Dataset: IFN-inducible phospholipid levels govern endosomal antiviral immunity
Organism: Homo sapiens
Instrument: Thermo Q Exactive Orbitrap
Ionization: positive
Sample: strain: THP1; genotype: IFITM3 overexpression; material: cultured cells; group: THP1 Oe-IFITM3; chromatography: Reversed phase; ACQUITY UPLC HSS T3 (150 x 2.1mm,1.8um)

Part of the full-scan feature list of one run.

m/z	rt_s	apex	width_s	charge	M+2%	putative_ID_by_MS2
183.1857	310	1.3e6	91	-	-
169.1700	310	1.1e6	7	-	-
645.4108	315	4.4e5	4	1	9
722.5047	315	3.9e5	23	1	-
230.2479	317	5.8e5	46	1	-
678.4786	317	5.6e5	22	1	11
248.2373	317	5.0e5	37	1	2
170.1540	318	3.9e5	9	-	-
329.3162	319	4.7e5	7	1	2
634.4524	322	5.3e5	24	1	9	Nonoxynol-9, C33H60O10 [M+NH4]+
169.1699	322	1.1e6	8	-	-
169.1700	326	1.2e6	11	-	-
590.4262	326	6.3e5	22	1	8
546.4002	331	5.2e5	23	1	7	C29H56NO8+
502.3739	337	4.2e5	23	1	6	C27H52NO7+
520.3401	341	6.3e5	5	1	5	LPC 18:2, C26H50NO7P [M+H]+
170.1540	346	4.1e5	5	-	-
153.1387	348	4.1e5	41	-	-	C9H17N2+
332.3311	357	1.6e6	10	1	3	C23H42N [M]+
197.2013	362	2.5e6	111	-	-
170.1540	364	4.2e5	35	-	-
496.3398	368	5.5e5	5	1	4	LPC 16:0, C24H50NO7P [M+H]+
169.1700	369	1.1e6	28	-	-
526.4315	378	3.7e5	12	1	6
522.3556	381	1.0e6	5	1	6	LPC 18:1, C26H52NO7P [M+H]+
482.4053	384	3.6e5	13	1	4
170.1540	391	4.3e5	13	-	-
169.1700	393	1.2e6	20	-	-
170.1540	399	4.2e5	15	-	-
169.1700	404	1.2e6	13	-	-
438.2980	404	4.4e5	4	1	-
153.1387	404	4.4e5	58	-	-	C9H17N2+
360.3624	419	3.6e5	12	1	4
170.1540	426	4.4e5	24	-	-
482.3243	433	3.6e5	5	1	5
170.1540	448	4.6e5	18	-	-
156.1577	455	3.5e5	280	-	-
444.3795	457	1.2e6	5	1	4
466.3292	457	5.1e5	4	1	-
228.1959	457	3.9e5	5	1	-	C13H26NO2+
